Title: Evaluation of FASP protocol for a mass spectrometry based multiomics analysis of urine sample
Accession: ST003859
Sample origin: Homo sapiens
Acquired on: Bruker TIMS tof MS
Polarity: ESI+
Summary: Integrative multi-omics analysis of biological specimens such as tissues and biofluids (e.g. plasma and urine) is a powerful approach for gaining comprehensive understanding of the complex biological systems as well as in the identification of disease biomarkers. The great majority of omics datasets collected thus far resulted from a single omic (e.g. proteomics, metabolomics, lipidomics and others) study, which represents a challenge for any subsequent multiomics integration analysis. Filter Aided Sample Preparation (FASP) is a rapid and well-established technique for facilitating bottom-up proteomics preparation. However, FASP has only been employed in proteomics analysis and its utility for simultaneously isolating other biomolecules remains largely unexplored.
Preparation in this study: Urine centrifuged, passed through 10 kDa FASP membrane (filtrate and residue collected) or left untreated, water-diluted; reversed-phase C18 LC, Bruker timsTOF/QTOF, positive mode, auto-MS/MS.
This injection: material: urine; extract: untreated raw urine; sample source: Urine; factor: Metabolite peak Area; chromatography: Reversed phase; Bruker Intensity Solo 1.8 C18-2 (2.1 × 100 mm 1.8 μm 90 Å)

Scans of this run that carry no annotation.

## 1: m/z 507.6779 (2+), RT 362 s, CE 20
{"peaks": [[124.0490,10],[132.0424,46],[133.0449,9],[141.0167,4],[150.0517,12],[181.0687,100],[303.1395,4]]}

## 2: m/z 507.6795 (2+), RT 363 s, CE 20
{"peaks": [[70.0625,10],[72.0818,10],[84.0420,10],[124.0469,14],[132.0411,61],[136.0732,8],[139.0472,6],[142.0471,7],[148.0560,13],[150.0527,28],[151.0535,7],[151.0744,8],[181.0688,100],[182.0762,10],[187.0243,7],[197.0892,6],[202.0495,7],[203.0634,6],[252.1289,7],[254.1035,7],[332.1125,7],[334.1291,7],[346.1436,6],[434.1658,7],[442.1364,7],[520.2772,8],[617.2889,7],[798.3340,7]]}

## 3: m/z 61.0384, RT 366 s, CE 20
{"peaks": [[41.8829,100],[49.2462,100],[50.5228,100]]}

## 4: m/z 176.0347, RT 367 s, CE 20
{"peaks": [[53.0379,52],[55.0165,100],[96.9412,14],[124.8650,14],[131.0585,73],[134.0667,60],[168.8698,14]]}

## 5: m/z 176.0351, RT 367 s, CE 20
{"peaks": [[59.5760,41],[60.0247,100],[60.2622,41],[67.7405,41],[95.0686,41],[111.2629,41],[112.3048,41],[113.9313,41],[146.6471,41],[147.7302,41],[148.3842,41],[148.4838,41]]}

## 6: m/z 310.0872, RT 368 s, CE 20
{"peaks": [[44.0202,6],[44.9796,7],[56.9785,5],[57.0310,5],[60.0782,10],[61.0281,5],[68.0487,5],[85.0263,8],[106.0629,10],[107.0483,11],[113.0207,6],[130.0629,9],[134.0582,100],[141.0166,5],[144.0995,7],[145.0436,5],[145.0623,5],[150.0519,19],[152.0402,6],[169.0450,5],[174.1248,5],[184.0031,5],[188.0622,5],[199.0620,6],[230.1137,19],[231.1175,10],[291.0062,6],[294.1414,5]]}

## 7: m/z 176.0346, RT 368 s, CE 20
{"peaks": [[51.0220,100],[54.9038,16],[72.9370,96],[106.0501,16],[115.0543,78],[120.0816,60],[129.0688,71],[133.0266,22],[160.1457,16],[164.9831,16],[171.2021,16]]}

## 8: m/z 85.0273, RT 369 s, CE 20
{"peaks": [[40.0245,61],[57.0330,100],[65.1323,10],[68.2537,10],[71.9549,32],[83.2500,10]]}

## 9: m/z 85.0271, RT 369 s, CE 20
{"peaks": [[41.0441,92],[44.0563,84],[46.9678,100],[57.0334,78]]}

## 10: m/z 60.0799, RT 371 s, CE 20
{"peaks": [[40.1019,100],[50.0480,100],[50.4357,100],[51.2290,100],[52.7304,100]]}

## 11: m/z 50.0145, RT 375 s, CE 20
{"peaks": [[45.6906,2],[47.9500,2],[50.0140,100]]}

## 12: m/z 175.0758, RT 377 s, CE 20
{"peaks": [[40.0261,17],[41.0375,27],[44.0194,9],[52.0265,12],[55.0178,9],[55.0532,10],[61.0091,19],[63.0222,12],[69.0689,100],[73.0646,11],[93.0698,8],[115.0713,9],[149.0567,8],[149.1051,12],[156.1691,6]]}

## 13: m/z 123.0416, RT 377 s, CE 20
{"peaks": [[50.0346,14],[53.0021,60],[55.0520,100]]}

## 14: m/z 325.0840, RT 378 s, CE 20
{"peaks": [[42.0002,20],[42.0761,20],[45.0328,83],[55.0169,20],[57.0326,30],[58.0645,17],[80.0463,17],[85.0276,27],[94.0627,16],[120.0425,20],[122.0579,30],[131.0316,16],[133.0618,16],[137.0035,17],[142.0171,17],[146.0592,28],[149.0546,53],[150.0523,100],[151.0365,17],[151.0731,29],[151.0848,19],[163.0833,15],[166.0835,18],[189.0965,18],[220.1286,22],[223.9672,17],[265.1525,15],[325.0856,26]]}

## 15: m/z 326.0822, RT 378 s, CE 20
{"peaks": [[41.0388,8],[44.0489,17],[45.0336,20],[55.0542,17],[56.0494,17],[57.0322,17],[58.0647,8],[58.0739,8],[70.0652,8],[73.0283,13],[101.0222,9],[104.0455,9],[122.0585,14],[123.0798,16],[132.0413,28],[141.0172,17],[144.9546,8],[146.0583,16],[150.0522,100],[151.0576,13],[151.0715,17],[152.0703,9],[157.0457,8],[157.0722,10],[165.0533,9],[183.1078,10],[196.0585,8],[247.1129,10]]}

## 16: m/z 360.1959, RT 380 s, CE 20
{"peaks": [[43.0165,26],[53.0462,21],[55.0213,21],[57.0319,23],[58.0654,26],[60.0815,18],[67.0538,19],[69.0679,28],[70.0638,21],[71.0490,23],[73.0328,28],[83.0834,21],[98.0649,19],[131.0462,18],[149.0684,21],[157.0798,22],[163.0726,22],[167.1051,18],[168.0354,18],[175.0753,22],[182.0760,18],[185.1164,19],[186.0823,20],[227.0902,23],[239.0865,19],[265.1040,36],[266.1072,19],[360.1935,100]]}

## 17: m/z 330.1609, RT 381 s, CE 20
{"peaks": [[41.0394,20],[42.0335,15],[43.0165,15],[44.0489,16],[44.0565,20],[45.0328,32],[56.0493,28],[56.0578,14],[60.0434,100],[73.0268,18],[79.0525,14],[86.0948,22],[87.0261,14],[106.0479,48],[106.0631,17],[108.0793,23],[123.0780,18],[129.0632,21],[154.0841,33],[183.0565,16],[197.1272,54],[198.1303,27],[201.1210,21],[223.0699,16],[248.0641,14],[252.1253,16],[293.0745,16],[293.1228,17]]}

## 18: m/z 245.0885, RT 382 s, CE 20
{"peaks": [[41.0375,59],[41.0570,27],[42.0327,59],[43.0538,23],[44.0486,58],[55.0170,34],[55.0536,77],[56.0491,100],[57.0332,27],[57.0691,57],[59.0590,29],[60.0434,47],[62.0581,23],[67.0522,46],[69.0680,23],[70.0277,86],[79.0551,26],[85.0282,77],[86.0951,100],[91.0526,23],[109.0655,25],[109.1017,23],[130.0619,53],[133.0727,30],[164.0698,74],[175.1089,39],[205.0880,26],[210.1471,51]]}

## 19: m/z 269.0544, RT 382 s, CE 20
{"peaks": [[41.0370,49],[45.0322,38],[51.0235,47],[56.0484,53],[57.0690,42],[58.9953,39],[67.9129,44],[68.0485,45],[68.5358,47],[69.0678,48],[79.0514,100],[81.0310,41],[95.0833,91],[118.0636,44],[123.0603,40],[124.1109,43],[134.0935,83],[145.0985,41],[162.1087,38],[167.0544,43],[175.1093,54],[178.0850,50],[180.0094,95],[205.0997,72],[215.0677,40],[222.1244,50],[236.0585,38],[266.0594,51]]}

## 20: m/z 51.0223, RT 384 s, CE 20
{"peaks": [[50.0147,100],[51.0187,21],[51.0225,26]]}

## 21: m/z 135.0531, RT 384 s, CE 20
{"peaks": [[50.0145,27],[50.0203,12],[50.5784,16],[51.0222,100],[52.0254,17],[53.0401,16],[63.0222,17],[78.0332,41],[96.0428,17],[106.0273,11]]}

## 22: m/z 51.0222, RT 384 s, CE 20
{"peaks": [[42.1356,100]]}

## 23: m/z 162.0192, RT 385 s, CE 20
{"peaks": [[42.0683,13],[51.0211,90],[53.0369,57],[102.9237,13],[107.9506,13],[125.0689,100]]}

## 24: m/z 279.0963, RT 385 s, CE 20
{"peaks": [[43.0260,56],[45.0325,54],[53.0357,39],[55.0536,100],[56.9411,61],[57.0321,54],[61.0107,64],[65.0385,41],[65.9630,65],[84.0808,38],[86.0944,41],[89.0187,36],[113.0058,39],[119.0715,46],[120.0457,40],[120.0780,65],[126.0213,37],[142.0585,50],[152.0658,56],[157.0854,40],[159.0415,41],[172.0403,42],[190.1236,50],[196.0943,57],[214.1399,40],[243.1630,39],[253.1327,37],[262.0747,45]]}

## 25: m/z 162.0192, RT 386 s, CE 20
{"peaks": [[51.0219,66],[53.0378,100],[58.0405,12],[70.0101,12],[78.0328,75],[106.0339,95],[118.0396,82],[131.0299,58],[133.0055,53]]}

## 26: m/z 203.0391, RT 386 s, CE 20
{"peaks": [[44.0485,75],[45.5654,11],[48.8829,11],[55.0159,62],[56.8564,11],[67.0528,35],[71.0726,66],[81.0322,66],[86.6922,11],[89.4175,11],[100.6530,11],[101.7534,11],[108.0372,11],[109.6770,11],[115.0497,58],[118.8142,11],[121.7792,11],[131.0708,24],[137.9486,11],[139.6076,11],[154.4686,11],[156.9791,11],[158.0618,100],[185.1341,30],[186.0526,49]]}

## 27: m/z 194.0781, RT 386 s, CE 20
{"peaks": [[41.0291,20],[41.0376,75],[43.0175,54],[45.0330,26],[50.4630,8],[53.0374,79],[53.0542,33],[53.1135,8],[55.0547,18],[56.0489,23],[58.0644,48],[65.0384,86],[68.0487,24],[69.0330,100],[91.0526,42],[95.0855,21],[97.0632,27],[121.0605,28],[125.0614,35],[134.0929,11],[139.1214,30],[150.1254,33],[151.8638,17],[153.0578,29],[167.0654,18],[167.0854,20],[194.0759,15]]}

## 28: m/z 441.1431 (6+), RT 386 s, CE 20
{"peaks": [[42.0405,22],[43.0544,23],[45.0325,59],[55.0167,15],[57.0690,13],[58.9949,17],[61.0370,14],[62.0590,13],[107.0852,15],[113.0221,14],[120.0781,15],[124.0359,13],[129.0647,23],[136.0741,35],[140.0589,14],[147.0759,20],[183.1142,15],[244.0579,16],[246.1402,14],[247.1056,28],[261.1219,13],[287.0864,13],[288.0650,100],[305.0949,16],[383.0367,13],[406.1009,15],[423.1306,23],[666.3156,17]]}

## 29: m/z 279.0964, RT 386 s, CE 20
{"peaks": [[43.0545,60],[44.0491,100],[46.0642,48],[57.0329,70],[61.0097,92],[70.0283,71],[78.0370,52],[104.0570,54],[124.0726,56],[126.0184,56],[131.0306,48],[134.0606,50],[135.9438,50],[146.0768,38],[155.0883,61],[156.0650,56],[163.0027,100],[166.0855,45],[191.0382,38],[192.0509,49],[202.0852,80],[204.0604,45],[223.1029,46],[231.0966,73],[254.9515,49],[261.1529,46],[262.1391,49],[279.0934,96]]}

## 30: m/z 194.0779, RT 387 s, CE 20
{"peaks": [[41.0403,24],[43.0166,100],[43.0414,39],[45.0323,41],[51.0220,31],[53.0022,37],[53.0381,36],[55.0552,33],[95.0474,30],[98.8290,7],[107.0653,32],[109.0241,14],[115.0549,52],[119.0470,37],[125.0558,76],[139.1177,30],[148.0721,18],[153.0526,45],[178.1208,41]]}

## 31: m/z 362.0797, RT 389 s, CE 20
{"peaks": [[41.0378,30],[43.0580,38],[53.0377,33],[56.0557,26],[56.0640,36],[59.0517,32],[60.0793,34],[65.0384,25],[70.0624,19],[71.0450,27],[85.0275,38],[88.0364,31],[101.9990,21],[103.0366,22],[105.0680,28],[114.0887,19],[122.0654,26],[140.0445,23],[141.0336,21],[155.0827,30],[158.0557,24],[173.0333,23],[186.0503,100],[187.0557,47],[199.0173,56],[203.0719,23],[266.0590,21],[314.0958,21]]}

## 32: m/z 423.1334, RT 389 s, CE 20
{"peaks": [[42.0336,50],[46.0652,48],[58.0728,45],[69.9954,37],[70.0663,56],[71.0849,39],[124.0500,37],[133.0995,32],[143.0138,46],[151.0727,39],[158.0582,38],[162.1109,40],[164.0501,59],[165.0718,33],[175.0630,39],[177.0844,33],[214.0620,60],[214.1391,33],[223.1036,65],[231.1078,34],[235.1034,44],[235.1322,36],[246.1101,38],[247.0545,34],[247.1420,39],[265.1137,43],[287.0835,67],[288.0664,100]]}

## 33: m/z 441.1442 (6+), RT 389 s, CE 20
{"peaks": [[43.0537,17],[45.0328,25],[71.0847,18],[84.0430,22],[85.1018,11],[99.0544,12],[127.0363,11],[130.0481,36],[131.0505,14],[135.0417,14],[136.0743,13],[141.0166,11],[159.0256,15],[185.0950,11],[197.0610,10],[202.0835,12],[212.0860,11],[233.0862,12],[248.0866,17],[261.0814,11],[265.1131,25],[269.1548,11],[287.0821,21],[288.0661,100],[289.0710,17],[396.1499,10],[422.2321,12],[423.1327,21]]}

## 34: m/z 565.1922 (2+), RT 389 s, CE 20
{"peaks": [[41.0387,32],[44.0489,91],[115.0865,40],[120.0770,33],[136.0745,58],[138.0523,34],[155.0779,35],[170.0417,41],[181.0580,60],[236.1098,33],[281.1465,37],[342.1316,46],[379.0665,38],[443.1631,36],[467.6743,30],[478.1505,35],[491.6481,30],[499.6476,46],[501.4976,42],[525.1690,42],[525.6921,34],[533.1890,43],[534.1921,100],[543.1867,44],[547.1823,38],[556.1863,74],[556.6924,54],[567.1268,33]]}

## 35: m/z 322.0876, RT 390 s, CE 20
{"peaks": [[45.9875,45],[46.0656,35],[70.0641,91],[74.0245,51],[91.0541,46],[100.0374,48],[117.0645,39],[128.0318,41],[132.0427,95],[133.0512,38],[140.0335,54],[153.0363,54],[156.0763,39],[160.0716,69],[162.0508,54],[173.0434,35],[176.0670,62],[181.1674,38],[187.0609,70],[188.0704,100],[204.0587,47],[214.0820,51],[219.0622,36],[223.0957,38],[238.1427,37],[243.1087,38],[250.0863,46],[261.1193,52]]}

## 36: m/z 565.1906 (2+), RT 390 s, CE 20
{"peaks": [[44.0483,63],[55.0527,25],[84.0322,35],[114.1127,30],[115.0836,31],[128.0708,25],[132.0412,30],[135.0799,32],[136.0733,62],[139.0509,29],[140.0126,35],[155.0824,27],[173.0880,57],[177.9965,56],[184.0621,26],[216.1362,26],[299.0811,27],[303.1384,36],[391.0890,31],[409.0820,34],[428.5372,32],[443.1627,31],[477.6512,38],[501.1976,39],[533.1888,29],[534.1866,100],[535.6818,27],[536.1863,29]]}

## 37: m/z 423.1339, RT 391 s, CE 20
{"peaks": [[73.0273,58],[83.0579,40],[85.0261,52],[103.0513,77],[130.0625,50],[136.0724,41],[143.0734,38],[149.0687,40],[157.0855,46],[169.0614,38],[173.1224,41],[176.0665,41],[176.9609,41],[196.1413,39],[207.1113,46],[211.1279,88],[212.1708,47],[223.1058,65],[229.0865,38],[246.1089,100],[248.0870,42],[288.0680,41],[311.0636,41],[329.1206,43],[333.1559,39],[361.0827,38],[361.1278,47],[392.1932,51]]}

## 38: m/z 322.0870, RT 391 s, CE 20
{"peaks": [[43.0198,72],[44.0481,55],[45.0325,62],[55.0166,47],[55.0272,45],[55.0530,87],[59.0504,45],[61.0286,53],[70.0645,86],[78.0409,45],[84.0809,56],[117.0553,100],[119.0833,61],[133.0784,45],[146.0590,91],[160.0757,47],[161.0483,67],[173.0438,71],[174.0519,44],[189.0766,76],[193.1044,57],[197.0743,51],[230.0807,62],[231.0843,52],[279.1318,52],[291.8382,48],[304.0790,97],[305.0201,42]]}

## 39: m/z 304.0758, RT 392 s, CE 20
{"peaks": [[42.0331,19],[44.0493,11],[45.0331,23],[55.0163,20],[55.0529,29],[57.0321,13],[60.0795,20],[67.0543,11],[74.0580,12],[79.0544,13],[85.0257,13],[91.0520,15],[125.0939,19],[130.0639,27],[157.1002,13],[158.0590,27],[160.0755,14],[169.0515,10],[170.0545,14],[176.0628,13],[185.0467,20],[186.0527,47],[188.0673,27],[200.0679,25],[229.0700,100],[230.0726,23],[260.0866,21],[299.7969,10]]}

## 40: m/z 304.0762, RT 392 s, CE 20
{"peaks": [[43.0171,21],[45.0329,10],[55.0534,40],[57.0331,15],[60.0801,20],[69.0683,10],[71.0484,9],[83.0496,9],[85.0274,13],[125.0939,11],[130.0621,26],[144.0425,12],[145.0486,15],[158.0588,24],[160.0738,21],[171.0647,11],[185.0442,32],[186.0526,33],[188.0683,12],[200.0669,28],[201.0748,17],[214.0463,11],[227.1306,10],[229.0698,100],[240.0614,12],[242.0752,13],[260.0867,9],[261.0911,10]]}

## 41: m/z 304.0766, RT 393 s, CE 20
{"peaks": [[43.0167,41],[45.0334,17],[55.0533,28],[57.0338,15],[60.0810,22],[69.0680,17],[85.0275,41],[117.4356,14],[130.0619,29],[144.0978,22],[158.0577,36],[168.0387,16],[170.0565,24],[172.0373,17],[176.0682,15],[185.0443,31],[186.0520,51],[188.0680,14],[200.0680,24],[214.0466,21],[228.0628,27],[229.0702,100],[230.0777,26],[240.0627,17],[244.0237,13],[260.0902,15],[268.0557,32],[286.0661,20]]}

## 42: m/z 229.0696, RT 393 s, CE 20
{"peaks": [[43.0167,97],[43.0531,82],[44.0504,49],[46.0633,38],[53.0382,66],[55.0528,49],[55.0680,54],[65.0372,90],[69.0677,45],[71.0504,46],[78.0453,37],[82.0714,41],[103.0388,62],[103.0516,65],[110.0572,58],[113.0321,43],[115.0585,73],[130.0642,98],[135.0564,40],[141.0557,42],[151.0385,43],[152.0464,58],[155.0478,43],[158.0560,65],[195.0692,37],[201.0724,38],[214.0463,100],[229.0706,71]]}

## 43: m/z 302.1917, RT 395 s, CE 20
{"peaks": [[41.0384,22],[43.0169,21],[43.0537,25],[44.0494,26],[55.0541,27],[57.0688,23],[60.0793,23],[67.0520,22],[69.0702,14],[70.0271,15],[71.0846,12],[81.0678,13],[85.0633,35],[99.0808,24],[104.0477,14],[115.0511,16],[135.0768,16],[135.1020,12],[155.0706,15],[156.1350,13],[176.0670,21],[177.0171,12],[186.0521,29],[197.0440,20],[214.0463,17],[229.0714,27],[244.0226,12],[302.1896,100]]}

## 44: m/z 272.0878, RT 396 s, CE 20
{"peaks": [[42.0325,84],[44.0492,62],[45.0333,81],[46.0644,75],[46.9947,56],[53.0368,97],[55.0540,56],[69.0323,66],[69.0780,65],[71.9526,57],[77.0003,68],[81.0438,62],[84.0777,93],[84.0923,96],[112.0736,93],[128.0536,76],[130.0847,76],[143.0814,96],[151.0750,74],[153.0669,54],[173.0915,57],[183.0882,54],[186.0154,100],[187.0025,87],[192.0667,81],[194.0756,72],[208.0927,60],[254.2420,62]]}

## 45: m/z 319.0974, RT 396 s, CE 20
{"peaks": [[41.0382,23],[43.0170,81],[44.0492,7],[45.0326,18],[45.0388,7],[52.7831,7],[55.0164,15],[57.0330,73],[69.0664,11],[70.0708,8],[71.0105,8],[71.0483,19],[72.0501,10],[72.0795,7],[73.0278,13],[85.0272,26],[97.0639,7],[101.0209,8],[123.0536,8],[126.0888,13],[135.1057,8],[141.0152,24],[143.0676,100],[144.0715,11],[151.0416,9],[154.0916,7],[154.1194,7],[242.1424,7]]}

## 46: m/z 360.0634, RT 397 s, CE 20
{"peaks": [[41.0374,43],[43.0173,68],[44.0203,17],[44.0489,41],[70.0278,24],[73.0270,20],[84.0436,15],[86.0946,49],[88.0393,24],[105.0683,22],[120.9909,16],[125.0036,22],[130.0478,16],[141.0554,21],[167.0686,32],[173.0886,16],[183.1125,22],[184.0336,100],[195.0888,18],[212.1000,17],[213.1183,35],[238.0491,23],[239.0818,20],[244.0720,18],[251.0891,16],[257.1462,31],[296.1159,20],[313.1230,35]]}

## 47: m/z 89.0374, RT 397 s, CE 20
{"peaks": [[50.0145,8],[53.0019,17],[54.0018,9],[61.0065,8],[62.0148,25],[62.0303,8],[63.0221,100],[89.0362,41]]}

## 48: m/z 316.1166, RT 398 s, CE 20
{"peaks": [[42.0100,11],[42.0325,12],[43.0167,16],[46.9939,10],[55.0171,14],[59.0494,8],[60.0811,26],[65.0369,13],[69.0336,16],[69.0707,9],[85.0257,31],[97.0257,14],[103.0528,9],[111.0772,9],[113.0192,12],[117.0564,9],[122.0568,8],[125.0217,35],[137.0954,8],[139.0044,9],[139.1106,9],[155.0141,8],[209.0410,100],[210.0443,10],[239.1241,8],[241.1390,9],[257.0429,18],[316.1139,25]]}

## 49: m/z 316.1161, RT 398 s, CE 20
{"peaks": [[41.0379,10],[44.0493,6],[45.0321,5],[51.0224,5],[52.0317,5],[53.0379,15],[57.0349,6],[58.0646,5],[58.9930,6],[60.0803,12],[73.0647,5],[79.0162,5],[85.0268,34],[86.0304,5],[97.0253,9],[125.0203,34],[127.0196,6],[132.0789,5],[147.0600,5],[165.0259,5],[209.0412,100],[232.1363,5],[241.1385,7],[255.1041,5],[255.1416,5],[257.0434,18],[298.1035,5],[316.1125,13]]}

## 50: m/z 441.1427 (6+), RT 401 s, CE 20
{"peaks": [[43.0544,40],[45.0333,53],[56.0476,23],[57.0323,44],[69.0683,27],[84.0433,100],[126.0534,33],[129.0640,17],[130.0476,67],[136.0731,76],[148.0971,17],[200.1084,18],[201.0853,17],[208.0585,17],[224.0518,27],[230.0774,19],[247.1050,47],[248.0884,35],[260.0633,25],[264.1216,23],[265.1158,25],[287.0833,20],[288.0662,71],[303.0763,24],[406.1058,18],[413.6590,23],[423.1319,37],[424.1386,18]]}

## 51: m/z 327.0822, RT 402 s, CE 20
{"peaks": [[43.0172,71],[44.0485,100],[45.0327,65],[46.0643,68],[46.9971,32],[57.0333,29],[67.0528,28],[70.0646,60],[81.0334,30],[84.0911,30],[85.0263,44],[102.5953,36],[103.0512,32],[114.0644,47],[116.0485,33],[131.0839,30],[133.0822,28],[134.0435,54],[135.0914,28],[137.0956,35],[152.0677,30],[165.0913,45],[169.1026,32],[182.0459,54],[188.0025,28],[208.0258,32],[210.0521,31],[251.1249,31]]}
